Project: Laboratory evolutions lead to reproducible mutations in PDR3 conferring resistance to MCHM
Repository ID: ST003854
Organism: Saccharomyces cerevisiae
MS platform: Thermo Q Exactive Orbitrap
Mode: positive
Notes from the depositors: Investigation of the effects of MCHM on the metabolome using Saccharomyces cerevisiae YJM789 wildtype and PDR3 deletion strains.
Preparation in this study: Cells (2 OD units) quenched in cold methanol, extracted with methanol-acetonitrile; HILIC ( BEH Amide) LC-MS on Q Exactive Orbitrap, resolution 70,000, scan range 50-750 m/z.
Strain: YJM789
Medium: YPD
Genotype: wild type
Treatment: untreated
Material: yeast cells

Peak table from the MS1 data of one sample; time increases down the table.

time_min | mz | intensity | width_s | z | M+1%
1.32 | 110.522 | 4.4e5 | 5 | - | -
1.32 | 262.038 | 3.5e5 | 5 | - | -
1.32 | 289.154 | 2.1e5 | 9 | - | -
1.32 | 263.101 | 2.0e5 | 5 | - | -
1.32 | 235.170 | 1.9e5 | 5 | - | -
1.32 | 456.368 | 1.7e5 | 6 | - | -
1.33 | 136.048 | 2.0e6 | 5 | - | -
1.33 | 371.156 | 1.9e6 | 4 | - | -
1.33 | 145.076 | 1.5e6 | 3 | - | -
1.33 | 84.058 | 1.1e6 | 14 | - | -
1.33 | 393.138 | 6.0e5 | 4 | - | -
1.33 | 194.118 | 5.6e5 | 7 | - | -
1.33 | 57.046 | 4.9e5 | 11 | - | -
1.33 | 241.155 | 4.6e5 | 6 | - | -
1.33 | 176.128 | 4.2e5 | 5 | - | -
1.33 | 247.111 | 3.2e5 | 3 | - | -
1.33 | 264.114 | 3.2e5 | 7 | - | -
1.33 | 145.109 | 2.9e5 | 7 | - | -
1.33 | 225.124 | 1.8e5 | 5 | - | -
1.33 | 369.213 | 1.8e5 | 4 | - | -
1.33 | 344.316 | 1.6e5 | 16 | - | -
1.33 | 193.134 | 1.5e5 | 9 | - | -
1.33 | 173.092 | 1.5e5 | 4 | - | -
1.33 | 156.991 | 1.4e5 | 13 | - | -
1.33 | 160.097 | 1.4e5 | 6 | - | -
1.33 | 158.118 | 1.2e5 | 6 | - | -
1.33 | 88.051 | 1.2e5 | 27 | - | -
1.33 | 365.157 | 1.2e5 | 17 | - | -
1.35 | 133.105 | 2.6e6 | 2 | - | -
1.35 | 127.098 | 1.2e6 | 5 | - | -
1.35 | 307.033 | 1.2e6 | 4 | - | -
1.35 | 395.203 | 1.1e6 | 3 | - | -
1.35 | 302.171 | 9.0e5 | 3 | - | -
1.35 | 267.145 | 8.8e5 | 4 | - | -
1.35 | 56.050 | 7.2e5 | 14 | - | -
1.35 | 67.026 | 6.2e5 | 2 | - | -
1.35 | 180.539 | 4.9e5 | 8 | - | -
1.35 | 134.045 | 4.6e5 | 22 | - | -
1.35 | 98.513 | 4.4e5 | 17 | - | -
1.35 | 109.023 | 4.0e5 | 10 | - | -
1.35 | 169.097 | 3.4e5 | 3 | - | -
1.35 | 324.059 | 3.0e5 | 3 | - | -
1.35 | 160.524 | 2.9e5 | 10 | - | -
1.35 | 168.066 | 2.7e5 | 3 | - | -
1.35 | 126.066 | 2.6e5 | 7 | - | -
1.35 | 210.113 | 2.5e5 | 6 | - | -
1.35 | 275.124 | 2.3e5 | 3 | - | -
1.35 | 185.989 | 2.3e5 | 4 | - | -
1.35 | 181.097 | 1.8e5 | 9 | - | -
1.35 | 137.071 | 1.7e5 | 6 | - | -
1.35 | 321.131 | 1.3e5 | 16 | - | -
1.35 | 171.113 | 1.2e5 | 4 | - | -
1.35 | 86.061 | 1.2e5 | 8 | - | -
1.36 | 381.187 | 1.5e6 | 4 | - | -
1.36 | 113.518 | 6.3e5 | 13 | - | -
1.36 | 198.098 | 6.1e5 | 2 | - | -
1.36 | 89.507 | 6.0e5 | 16 | - | -
1.36 | 98.985 | 5.5e5 | 19 | - | -
1.36 | 148.061 | 4.8e5 | 30 | - | -
1.36 | 140.011 | 4.7e5 | 10 | - | -
1.36 | 183.087 | 4.6e5 | 3 | - | -
1.36 | 154.990 | 4.0e5 | 9 | - | -
1.36 | 272.161 | 2.9e5 | 4 | - | -
1.36 | 179.539 | 2.9e5 | 9 | - | -
1.36 | 569.382 | 1.5e5 | 3 | - | -
1.36 | 65.014 | 1.3e5 | 6 | - | -
1.37 | 279.170 | 1.9e6 | 3 | - | -
1.37 | 289.139 | 8.4e5 | 3 | - | -
1.37 | 177.135 | 6.1e5 | 11 | - | -
1.37 | 130.534 | 5.2e5 | 20 | - | -
1.37 | 274.140 | 5.0e5 | 5 | - | -
1.37 | 385.183 | 2.7e5 | 3 | - | -
1.37 | 213.983 | 2.4e5 | 22 | - | -
1.37 | 181.537 | 2.1e5 | 6 | - | -
1.39 | 319.060 | 2.0e6 | 4 | - | -
1.39 | 229.166 | 1.9e6 | 10 | - | -
1.39 | 244.177 | 8.4e5 | 4 | - | -
1.39 | 245.161 | 5.9e5 | 4 | - | -
1.39 | 221.186 | 4.0e5 | 3 | - | -
1.39 | 215.151 | 3.5e5 | 5 | - | -
1.39 | 344.255 | 2.6e5 | 6 | - | -
1.39 | 90.056 | 2.5e5 | 21 | - | -
1.40 | 306.081 | 1.8e6 | 3 | - | -
1.40 | 299.160 | 1.5e6 | 3 | - | -
1.40 | 329.182 | 7.9e5 | 3 | - | -
1.40 | 232.143 | 4.9e5 | 4 | - | -
1.40 | 248.174 | 4.9e5 | 6 | - | -
1.40 | 212.103 | 4.7e5 | 5 | - | -
1.40 | 391.284 | 2.1e5 | 22 | - | -
1.40 | 213.149 | 1.6e5 | 14 | - | -
1.41 | 130.050 | 1.3e6 | 26 | - | -
1.41 | 638.315 | 8.0e5 | 3 | - | -
1.41 | 158.060 | 7.1e5 | 8 | - | -
1.41 | 155.082 | 6.5e5 | 8 | - | -
1.41 | 190.107 | 5.7e5 | 3 | - | -
1.41 | 318.181 | 5.5e5 | 2 | - | -
1.41 | 322.055 | 4.7e5 | 3 | - | -
1.41 | 342.239 | 4.1e5 | 4 | - | -
1.41 | 159.025 | 3.2e5 | 10 | - | -
1.41 | 97.029 | 2.5e5 | 4 | - | -
1.41 | 57.022 | 2.2e5 | 3 | - | -
1.41 | 171.077 | 1.9e5 | 24 | - | -
1.43 | 204.087 | 1.4e6 | 4 | - | -
1.43 | 325.113 | 1.3e6 | 2 | - | -
1.43 | 145.050 | 1.2e6 | 2 | - | -
1.43 | 132.079 | 1.0e6 | 8 | - | -
1.43 | 302.150 | 9.2e5 | 4 | - | -
1.43 | 85.029 | 8.5e5 | 2 | - | -
1.43 | 127.039 | 7.8e5 | 2 | - | -
1.43 | 203.053 | 7.0e5 | 6 | - | -
1.43 | 114.062 | 6.9e5 | 8 | - | -
1.43 | 219.077 | 6.0e5 | 5 | - | -
1.43 | 55.055 | 3.3e5 | 4 | - | -
1.44 | 175.087 | 8.5e5 | 6 | - | -
1.45 | 174.039 | 2.2e6 | 3 | - | -
1.45 | 228.122 | 2.0e6 | 3 | - | -
1.45 | 144.081 | 2.0e6 | 4 | - | -
1.45 | 107.050 | 2.0e6 | 3 | - | -
1.45 | 77.039 | 1.7e6 | 3 | - | -
1.45 | 57.022 | 1.3e6 | 4 | - | -
1.45 | 91.055 | 1.3e6 | 3 | - | -
1.45 | 75.032 | 1.2e6 | 4 | - | -
1.45 | 304.166 | 8.5e5 | 2 | - | -
1.45 | 73.029 | 7.6e5 | 3 | - | -
1.45 | 87.093 | 6.3e5 | 6 | - | -
1.45 | 74.024 | 5.4e5 | 6 | - | -
1.45 | 125.082 | 4.6e5 | 5 | - | -
1.45 | 55.019 | 3.3e5 | 7 | - | -
1.47 | 148.097 | 2.5e6 | 2 | - | -
1.47 | 69.071 | 2.1e6 | 3 | - | -
1.47 | 328.223 | 2.0e6 | 2 | - | -
1.47 | 55.055 | 1.0e6 | 3 | - | -
1.47 | 163.978 | 6.4e5 | 3 | - | -
1.47 | 743.136 | 6.1e5 | 9 | - | -
1.47 | 73.065 | 2.6e5 | 4 | - | -
1.48 | 74.061 | 2.1e6 | 6 | - | -
1.48 | 146.060 | 1.3e6 | 5 | - | -
1.48 | 234.149 | 3.3e5 | 5 | - | -
1.49 | 167.093 | 2.6e6 | 4 | - | -
1.49 | 140.082 | 1.2e6 | 4 | - | -
1.49 | 154.020 | 9.2e5 | 2 | - | -
1.49 | 130.065 | 8.1e5 | 6 | - | -
1.49 | 286.176 | 5.9e5 | 3 | - | -
1.49 | 181.097 | 5.4e5 | 3 | - | -
1.49 | 192.040 | 3.2e5 | 2 | - | -
1.51 | 237.124 | 1.7e6 | 2 | - | -
1.51 | 200.069 | 1.4e6 | 3 | - | -
1.51 | 281.009 | 1.0e6 | 2 | - | -
1.51 | 84.912 | 4.1e5 | 9 | - | -
1.51 | 159.077 | 3.7e5 | 3 | - | -
1.51 | 541.277 | 2.0e5 | 12 | - | -
1.52 | 104.053 | 2.5e6 | 3 | - | -
1.52 | 288.192 | 2.3e6 | 5 | 1 | 15
1.52 | 241.998 | 1.9e6 | 4 | - | -
1.52 | 309.932 | 1.8e6 | 3 | - | -
1.52 | 196.049 | 1.4e6 | 2 | - | -
1.52 | 176.009 | 1.2e6 | 2 | - | -
1.52 | 209.996 | 1.1e6 | 2 | - | -
1.52 | 143.082 | 8.1e5 | 3 | - | -
1.52 | 71.069 | 7.8e5 | 2 | - | -
1.52 | 102.055 | 5.5e5 | 2 | - | -
1.52 | 311.929 | 4.8e5 | 3 | - | -
1.53 | 385.245 | 2.6e6 | 3 | 1 | 15
1.53 | 178.024 | 1.5e6 | 2 | - | -
1.53 | 157.097 | 1.3e6 | 4 | - | -
1.53 | 423.200 | 1.0e6 | 3 | - | -
1.53 | 112.896 | 9.4e5 | 6 | - | -
1.53 | 275.944 | 9.3e5 | 3 | - | -
1.53 | 96.081 | 8.0e5 | 2 | - | -
1.53 | 530.298 | 6.8e5 | 3 | - | -
1.53 | 337.161 | 5.4e5 | 5 | - | -
1.53 | 326.148 | 5.3e5 | 3 | - | -
1.53 | 461.156 | 4.8e5 | 3 | - | -
1.53 | 217.119 | 3.5e5 | 5 | - | -
1.53 | 194.855 | 2.8e5 | 10 | - | -
1.53 | 409.920 | 2.6e5 | 4 | - | -
1.53 | 223.876 | 2.5e5 | 10 | - | -
1.53 | 131.118 | 2.2e5 | 3 | - | -
1.53 | 302.988 | 1.3e5 | 5 | - | -
1.53 | 291.975 | 1.2e5 | 4 | - | -
1.55 | 274.873 | 2.1e6 | 7 | - | -
1.55 | 237.988 | 1.3e6 | 3 | - | -
1.55 | 190.912 | 1.1e6 | 8 | - | -
1.55 | 281.150 | 1.1e6 | 3 | - | -
1.55 | 277.960 | 1.1e6 | 3 | - | -
1.55 | 148.097 | 1.1e6 | 4 | - | -
1.55 | 195.996 | 8.9e5 | 3 | - | -
1.55 | 208.014 | 6.7e5 | 6 | - | -
1.55 | 297.004 | 6.0e5 | 3 | - | -
1.55 | 179.028 | 5.7e5 | 5 | - | -
1.55 | 139.915 | 5.5e5 | 10 | - | -
1.55 | 237.087 | 5.3e5 | 4 | - | -
1.55 | 245.161 | 4.5e5 | 3 | - | -
1.55 | 282.816 | 3.5e5 | 6 | - | -
1.55 | 360.833 | 3.5e5 | 7 | - | -
1.55 | 183.113 | 2.8e5 | 4 | - | -
1.55 | 539.298 | 2.7e5 | 13 | - | -
1.55 | 114.893 | 2.6e5 | 10 | - | -
1.55 | 212.852 | 2.5e5 | 10 | - | -
1.55 | 90.092 | 2.1e5 | 47 | - | -
1.55 | 375.116 | 1.9e5 | 3 | - | -
1.55 | 192.910 | 1.5e5 | 7 | - | -
1.55 | 210.012 | 1.2e5 | 5 | - | -
1.56 | 312.132 | 1.7e6 | 2 | - | -
1.56 | 358.835 | 9.9e5 | 6 | - | -
1.56 | 350.088 | 9.8e5 | 2 | - | -
1.56 | 177.135 | 9.3e5 | 3 | - | -
1.56 | 442.796 | 6.7e5 | 6 | - | -
1.56 | 294.843 | 6.5e5 | 6 | - | -
1.56 | 148.043 | 5.6e5 | 4 | - | -
1.56 | 276.872 | 5.0e5 | 7 | - | -
1.56 | 526.758 | 4.7e5 | 5 | - | -
1.56 | 165.114 | 4.1e5 | 5 | - | -
1.56 | 280.819 | 3.5e5 | 9 | - | -
1.56 | 712.652 | 3.1e5 | 5 | - | -
1.56 | 380.765 | 2.7e5 | 9 | - | -
1.56 | 83.050 | 2.4e5 | 6 | - | -
1.56 | 118.098 | 2.1e5 | 4 | - | -
1.56 | 232.811 | 2.0e5 | 7 | - | -
1.56 | 528.755 | 2.0e5 | 5 | - | -
1.56 | 256.982 | 2.0e5 | 10 | - | -
1.56 | 173.202 | 1.9e5 | 13 | - | -
1.58 | 542.732 | 2.2e6 | 6 | - | -
1.58 | 432.958 | 1.9e6 | 3 | - | -
1.58 | 299.020 | 1.6e6 | 2 | - | -
1.58 | 516.920 | 1.1e6 | 3 | - | -
1.58 | 350.995 | 1.1e6 | 2 | - | -
1.58 | 544.730 | 1.0e6 | 6 | - | -
1.58 | 626.693 | 9.2e5 | 5 | - | -
1.58 | 188.034 | 8.8e5 | 3 | - | -
1.58 | 171.113 | 6.7e5 | 4 | - | -
1.58 | 80.988 | 6.1e5 | 8 | - | -
1.58 | 190.121 | 6.0e5 | 2 | - | -
1.58 | 121.017 | 5.8e5 | 8 | - | -
1.58 | 710.654 | 4.8e5 | 4 | - | -
1.58 | 518.917 | 3.7e5 | 3 | - | -
1.58 | 210.882 | 3.1e5 | 6 | - | -
1.58 | 462.766 | 2.9e5 | 4 | - | -
1.58 | 546.728 | 2.8e5 | 4 | - | -
1.58 | 109.917 | 2.6e5 | 7 | - | -
1.58 | 310.176 | 2.0e5 | 3 | - | -
1.58 | 610.719 | 1.7e5 | 5 | - | -
1.58 | 126.921 | 1.7e5 | 6 | - | -
1.58 | 115.087 | 1.5e5 | 5 | - | -
1.58 | 141.913 | 9.5e4 | 5 | - | -
1.59 | 116.082 | 2.7e6 | 3 | - | -
1.59 | 286.176 | 2.0e6 | 5 | 1 | 16
1.59 | 267.134 | 1.1e6 | 2 | - | -
1.59 | 324.132 | 6.1e5 | 3 | - | -
1.59 | 83.064 | 5.2e5 | 6 | - | -
1.59 | 233.161 | 5.0e5 | 3 | - | -
1.59 | 628.691 | 4.7e5 | 6 | - | -
1.59 | 362.088 | 3.0e5 | 3 | - | -
1.59 | 306.147 | 2.2e5 | 6 | - | -
1.59 | 393.023 | 2.2e5 | 4 | - | -
1.59 | 378.805 | 1.9e5 | 6 | - | -
1.60 | 170.033 | 1.1e6 | 2 | - | -
1.60 | 371.229 | 7.7e5 | 3 | - | -
1.60 | 309.062 | 4.3e5 | 5 | - | -
1.60 | 409.184 | 3.4e5 | 5 | - | -
1.60 | 359.229 | 2.3e5 | 12 | - | -
1.60 | 189.053 | 2.2e5 | 10 | - | -
1.60 | 347.183 | 2.1e5 | 11 | - | -
1.60 | 374.229 | 1.8e5 | 4 | - | -
1.60 | 464.726 | 1.7e5 | 6 | - | -
1.60 | 382.763 | 1.2e5 | 5 | - | -
1.62 | 425.916 | 2.2e6 | 3 | - | -
1.62 | 212.843 | 1.9e6 | 10 | - | -
1.62 | 357.240 | 1.3e6 | 12 | 1 | 20
1.62 | 147.044 | 1.0e6 | 2 | - | -
1.62 | 119.050 | 1.0e6 | 2 | - | -
1.62 | 509.878 | 9.1e5 | 2 | - | -
1.62 | 453.168 | 8.1e5 | 10 | 1 | 29
1.62 | 233.079 | 8.0e5 | 10 | 1 | 10
1.62 | 242.019 | 6.5e5 | 2 | - | -
1.62 | 296.804 | 5.0e5 | 9 | - | -
1.62 | 277.105 | 5.0e5 | 10 | - | -
1.62 | 401.266 | 4.9e5 | 13 | - | -
1.62 | 214.841 | 4.2e5 | 10 | - | -
1.62 | 332.218 | 4.1e5 | 4 | - | -
1.62 | 385.272 | 3.8e5 | 13 | 1 | 27
1.62 | 429.298 | 2.6e5 | 11 | - | -
1.62 | 445.293 | 2.0e5 | 10 | - | -
1.62 | 298.802 | 1.7e5 | 6 | - | -
1.62 | 339.121 | 1.6e5 | 8 | - | -
1.62 | 127.123 | 1.4e5 | 11 | - | -
1.62 | 597.231 | 7.5e4 | 4 | - | -
1.63 | 251.150 | 1.8e6 | 4 | 1 | 13
1.63 | 330.060 | 1.7e6 | 5 | 1 | 11
1.63 | 262.119 | 8.2e5 | 3 | - | -
1.63 | 130.065 | 6.9e5 | 4 | - | -
1.63 | 421.967 | 3.3e5 | 4 | - | -
1.63 | 289.141 | 2.9e5 | 10 | - | -
1.63 | 174.896 | 2.7e5 | 10 | - | -
1.63 | 176.885 | 2.5e5 | 10 | - | -
1.63 | 368.016 | 2.1e5 | 3 | - | -
1.63 | 231.100 | 1.6e5 | 10 | - | -
1.63 | 311.126 | 1.4e5 | 10 | - | -
1.64 | 174.887 | 2.1e6 | 10 | - | -
1.64 | 176.071 | 1.8e6 | 4 | - | -
1.64 | 87.045 | 1.6e6 | 3 | - | -
1.64 | 346.055 | 1.6e6 | 6 | 1 | 10
1.64 | 86.061 | 1.4e6 | 4 | - | -
1.64 | 360.213 | 1.1e6 | 4 | - | -
1.64 | 154.098 | 8.3e5 | 3 | - | -
1.64 | 295.129 | 6.5e5 | 4 | - | -
1.64 | 384.011 | 5.8e5 | 6 | - | -
1.64 | 348.072 | 3.3e5 | 3 | - | -
1.64 | 321.131 | 2.6e5 | 13 | - | -
1.64 | 327.121 | 2.4e5 | 13 | - | -
1.64 | 190.013 | 1.8e5 | 3 | - | -
1.64 | 235.170 | 1.4e5 | 17 | - | -
1.66 | 334.981 | 1.6e6 | 2 | - | -
1.66 | 298.117 | 1.5e6 | 3 | - | -
1.66 | 577.275 | 1.4e6 | 3 | 1 | 30
1.66 | 279.134 | 1.4e6 | 4 | - | -
1.66 | 615.231 | 1.0e6 | 3 | - | -
1.66 | 157.097 | 8.5e5 | 3 | - | -
1.66 | 310.117 | 8.0e5 | 3 | - | -
1.66 | 285.135 | 5.3e5 | 4 | - | -
1.66 | 336.072 | 5.0e5 | 4 | - | -
1.66 | 337.057 | 3.9e5 | 3 | - | -
1.66 | 344.182 | 3.9e5 | 4 | - | -
1.66 | 345.214 | 3.5e5 | 4 | - | -
1.66 | 323.041 | 3.4e5 | 4 | - | -
1.66 | 420.033 | 2.1e5 | 3 | - | -
1.66 | 113.518 | 2.0e5 | 8 | - | -
1.66 | 184.986 | 1.8e5 | 10 | - | -
1.66 | 83.083 | 9.7e4 | 5 | - | -
1.66 | 359.239 | 9.1e4 | 6 | - | -
1.66 | 325.105 | 8.7e4 | 4 | - | -
1.67 | 346.198 | 2.4e6 | 3 | - | -
1.67 | 117.103 | 1.9e6 | 3 | - | -
1.67 | 134.081 | 7.7e5 | 6 | - | -
1.67 | 256.082 | 7.4e5 | 3 | - | -
1.67 | 114.092 | 6.2e5 | 5 | - | -
1.67 | 318.203 | 4.1e5 | 3 | - | -
1.67 | 124.040 | 4.0e5 | 3 | - | -
1.67 | 295.046 | 3.6e5 | 3 | - | -
1.67 | 384.153 | 3.6e5 | 3 | - | -
1.67 | 201.124 | 2.4e5 | 5 | - | -
1.67 | 152.057 | 1.5e5 | 4 | - | -
1.67 | 411.141 | 1.3e5 | 9 | - | -
1.67 | 381.167 | 8.4e4 | 7 | - | -
1.68 | 165.967 | 2.2e6 | 3 | - | -
1.68 | 227.139 | 1.2e6 | 2 | - | -
1.68 | 357.214 | 9.8e5 | 4 | - | -
1.68 | 395.169 | 7.3e5 | 3 | - | -
1.68 | 128.082 | 7.2e5 | 3 | - | -
1.68 | 257.150 | 6.6e5 | 4 | - | -
1.68 | 165.114 | 5.9e5 | 2 | - | -
1.68 | 311.147 | 3.5e5 | 10 | - | -
1.68 | 441.189 | 3.4e5 | 10 | - | -
1.68 | 345.131 | 2.9e5 | 6 | - | -
1.68 | 130.159 | 2.7e5 | 18 | - | -
1.68 | 61.042 | 2.6e5 | 7 | - | -
1.68 | 182.048 | 2.4e5 | 4 | - | -
1.68 | 401.157 | 2.3e5 | 3 | - | -
1.68 | 141.959 | 1.7e5 | 9 | - | -
1.68 | 595.361 | 1.6e5 | 11 | - | -
1.68 | 397.163 | 1.6e5 | 6 | - | -
1.68 | 170.022 | 1.5e5 | 6 | - | -
1.68 | 127.098 | 1.4e5 | 7 | - | -
1.68 | 311.089 | 1.2e5 | 7 | - | -
1.68 | 313.366 | 1.1e5 | 13 | - | -
1.68 | 138.066 | 9.9e4 | 11 | - | -
1.70 | 331.198 | 1.8e6 | 3 | - | -
1.70 | 237.087 | 1.4e6 | 5 | - | -
1.70 | 369.154 | 1.0e6 | 2 | - | -
1.70 | 273.075 | 1.0e6 | 2 | - | -
1.70 | 83.058 | 6.3e5 | 16 | - | -
1.70 | 331.177 | 4.9e5 | 3 | - | -
1.70 | 381.154 | 4.9e5 | 3 | - | -
1.70 | 284.101 | 4.6e5 | 3 | - | -
1.70 | 316.187 | 4.1e5 | 3 | - | -
1.70 | 158.913 | 3.9e5 | 4 | - | -
1.70 | 302.171 | 3.6e5 | 3 | - | -
1.70 | 196.869 | 2.5e5 | 6 | - | -
1.70 | 224.012 | 2.4e5 | 10 | - | -
1.70 | 323.147 | 2.3e5 | 7 | - | -
1.70 | 268.176 | 1.8e5 | 11 | - | -
1.70 | 111.056 | 1.3e5 | 4 | - | -
1.70 | 123.081 | 1.2e5 | 15 | - | -
1.70 | 83.053 | 1.0e5 | 11 | - | -
1.71 | 149.993 | 1.7e6 | 4 | - | -
1.71 | 230.114 | 1.6e6 | 3 | - | -
1.71 | 326.133 | 1.4e6 | 2 | - | -
1.71 | 154.073 | 1.1e6 | 2 | - | -
1.71 | 280.129 | 9.4e5 | 3 | - | -
1.71 | 652.403 | 5.6e5 | 2 | - | -
1.71 | 229.119 | 4.7e5 | 3 | - | -
1.71 | 348.115 | 4.2e5 | 3 | - | -
1.71 | 318.130 | 4.2e5 | 3 | - | -
1.71 | 97.040 | 1.9e5 | 9 | - | -
1.71 | 258.900 | 1.8e5 | 6 | - | -
1.71 | 223.989 | 1.6e5 | 8 | - | -
1.71 | 380.337 | 1.5e5 | 7 | - | -
1.72 | 242.926 | 1.9e6 | 3 | - | -
1.72 | 268.127 | 1.6e6 | 4 | 1 | 13
1.72 | 337.981 | 1.3e6 | 2 | - | -
